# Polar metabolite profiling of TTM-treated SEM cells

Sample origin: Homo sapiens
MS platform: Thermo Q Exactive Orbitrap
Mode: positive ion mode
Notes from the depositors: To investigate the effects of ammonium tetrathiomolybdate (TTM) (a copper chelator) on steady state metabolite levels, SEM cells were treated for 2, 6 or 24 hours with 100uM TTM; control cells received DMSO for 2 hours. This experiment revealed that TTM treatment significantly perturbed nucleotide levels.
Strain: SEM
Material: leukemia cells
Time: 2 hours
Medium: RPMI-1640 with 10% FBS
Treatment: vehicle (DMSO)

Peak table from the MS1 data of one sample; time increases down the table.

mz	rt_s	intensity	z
542.323	1112	2.2e5	-
286.928	1112	2.2e5	-
792.295	1112	2.1e5	-
528.856	1112	2.1e5	-
773.757	1112	2.1e5	-
686.332	1112	2.1e5	-
208.934	1112	2.0e5	-
357.909	1112	1.9e5	-
91.727	1112	1.7e5	-
75.200	1112	1.6e5	-
85.220	1112	1.2e5	-
802.786	1113	6.9e5	-
643.839	1113	6.8e5	-
128.962	1113	6.7e5	-
274.923	1113	5.8e5	-
593.833	1113	5.2e5	1
866.762	1113	5.1e5	-
677.815	1113	4.6e5	1
82.027	1113	3.5e5	-
862.813	1113	2.2e5	-
837.729	1113	2.0e5	-
359.897	1113	1.7e5	-
75.056	1113	1.5e5	-
73.196	1113	1.5e5	-
116.107	1113	1.1e5	-
928.761	1115	9.7e5	1
274.895	1115	9.6e5	-
749.804	1115	9.5e5	-
778.831	1115	7.6e5	-
687.803	1115	6.8e5	-
990.760	1115	6.3e5	-
340.861	1115	5.2e5	-
316.921	1115	4.8e5	-
783.780	1115	3.5e5	-
835.759	1115	3.5e5	-
380.850	1115	3.5e5	-
168.939	1115	3.1e5	-
708.314	1115	2.8e5	-
721.779	1115	2.8e5	-
315.907	1115	2.7e5	-
380.855	1115	2.4e5	-
532.834	1115	2.2e5	-
655.332	1115	2.2e5	-
528.889	1115	2.0e5	-
812.306	1115	1.8e5	-
72.757	1115	1.8e5	-
72.758	1115	1.8e5	-
761.296	1115	1.7e5	-
73.197	1115	1.6e5	-
360.897	1115	9.9e4	-
665.822	1116	9.6e5	-
234.906	1116	8.7e5	-
685.830	1116	7.4e5	-
833.787	1116	7.2e5	-
403.886	1116	6.7e5	-
729.795	1116	5.6e5	-
656.803	1116	5.5e5	-
170.951	1116	5.4e5	-
601.848	1116	5.3e5	-
954.687	1116	4.5e5	-
637.797	1116	3.8e5	-
488.870	1116	3.4e5	-
761.797	1116	3.0e5	-
888.742	1116	2.8e5	-
885.798	1116	2.5e5	-
770.315	1116	2.4e5	-
666.323	1116	2.2e5	-
497.857	1116	1.8e5	-
559.857	1116	1.7e5	-
77.643	1116	1.5e5	-
561.830	1117	7.5e5	-
466.843	1117	4.7e5	-
625.789	1117	4.5e5	-
356.914	1117	3.4e5	-
866.728	1117	3.3e5	-
549.870	1117	3.0e5	-
477.847	1117	3.0e5	-
342.898	1117	3.0e5	-
510.852	1117	2.2e5	-
378.880	1117	1.7e5	-
413.861	1117	1.2e5	-
550.839	1118	5.6e5	-
499.829	1118	5.5e5	-
758.821	1118	4.6e5	-
426.869	1118	4.4e5	-
855.768	1118	3.8e5	-
128.938	1118	2.5e5	-
466.857	1118	2.5e5	-
921.714	1118	1.3e5	-
89.108	1119	4.9e5	-
168.954	1119	3.1e5	-
274.891	1119	3.0e5	-
435.856	1119	3.0e5	-
823.798	1119	2.7e5	-
128.968	1119	2.1e5	-
765.744	1119	1.8e5	-
876.278	1119	1.5e5	-
166.975	1120	3.1e5	-
112.112	1120	2.6e5	-
731.766	1120	2.2e5	-
299.183	1120	2.1e5	-
616.816	1120	2.1e5	-
572.805	1120	1.5e5	-
259.152	1121	2.8e5	-
136.022	1121	1.6e5	-
140.972	1123	3.9e5	-
331.210	1123	3.0e5	-
413.267	1123	1.9e5	-
150.128	1123	1.6e5	-
484.845	1123	1.4e5	-
201.110	1123	1.1e5	-
678.786	1123	1.0e5	-
280.137	1124	1.2e5	-
199.181	1124	1.1e5	-
93.022	1124	1.1e5	-
155.082	1124	1.1e5	-
178.123	1125	1.3e5	-
185.093	1125	9.3e4	-
234.930	1126	3.8e5	-
112.087	1126	1.4e5	-
625.804	1126	1.3e5	-
331.003	1126	1.1e5	-
124.040	1126	9.0e4	-
102.055	1127	1.7e5	-
181.034	1127	1.3e5	-
156.139	1128	1.3e5	-
395.996	1128	1.2e5	-
315.178	1128	9.3e4	-
695.790	1130	9.0e4	-
135.102	1131	2.2e5	-
768.782	1131	1.2e5	-
788.791	1131	1.1e5	-
757.791	1131	9.6e4	-
838.768	1132	1.5e5	-
810.773	1132	9.9e4	-
736.751	1133	2.0e5	-
436.842	1133	1.8e5	-
798.750	1133	1.8e5	-
664.795	1133	1.3e5	-
776.769	1133	1.1e5	-
842.715	1133	1.1e5	-
81.045	1133	1.0e5	-
799.783	1133	9.3e4	-
684.799	1133	9.3e4	-
568.786	1134	7.1e5	-
502.814	1134	6.8e5	-
608.804	1134	3.1e5	-
674.750	1134	2.9e5	-
608.778	1134	2.8e5	-
630.786	1134	2.8e5	-
692.786	1134	2.8e5	-
670.805	1134	2.7e5	-
714.769	1134	2.7e5	-
546.804	1134	2.6e5	-
652.769	1134	1.9e5	-
144.921	1134	1.9e5	-
922.752	1134	1.7e5	-
780.714	1134	1.4e5	-
820.734	1134	1.4e5	-
714.741	1134	1.0e5	-
723.787	1134	9.7e4	-
796.689	1134	9.1e4	-
440.839	1135	4.8e5	-
524.822	1135	2.8e5	-
330.877	1135	2.8e5	-
564.841	1135	1.6e5	-
147.169	1137	3.8e5	-
398.846	1137	1.6e5	-
732.805	1137	1.5e5	-
754.787	1137	1.3e5	-
184.074	1137	1.2e5	-
224.913	1138	7.7e5	-
418.857	1138	6.1e5	-
502.840	1138	2.9e5	-
586.823	1138	2.3e5	-
690.724	1138	2.0e5	-
542.859	1138	1.7e5	-
648.823	1138	1.7e5	-
668.743	1138	1.6e5	-
730.743	1138	1.5e5	-
708.761	1138	1.2e5	-
814.726	1138	1.1e5	-
452.816	1138	1.1e5	-
836.708	1138	9.3e4	-
464.820	1138	9.3e4	-
334.875	1139	8.9e5	-
480.858	1139	2.6e5	-
540.796	1139	2.2e5	-
646.760	1139	1.7e5	-
624.752	1139	1.6e5	-
346.851	1139	1.2e5	-
116.071	1139	1.1e5	-
473.266	1139	9.5e4	-
268.903	1140	3.4e5	-
243.981	1140	2.3e5	-
179.036	1140	2.2e5	-
562.778	1140	2.0e5	-
138.092	1140	1.9e5	-
396.875	1140	1.7e5	-
228.910	1140	1.6e5	-
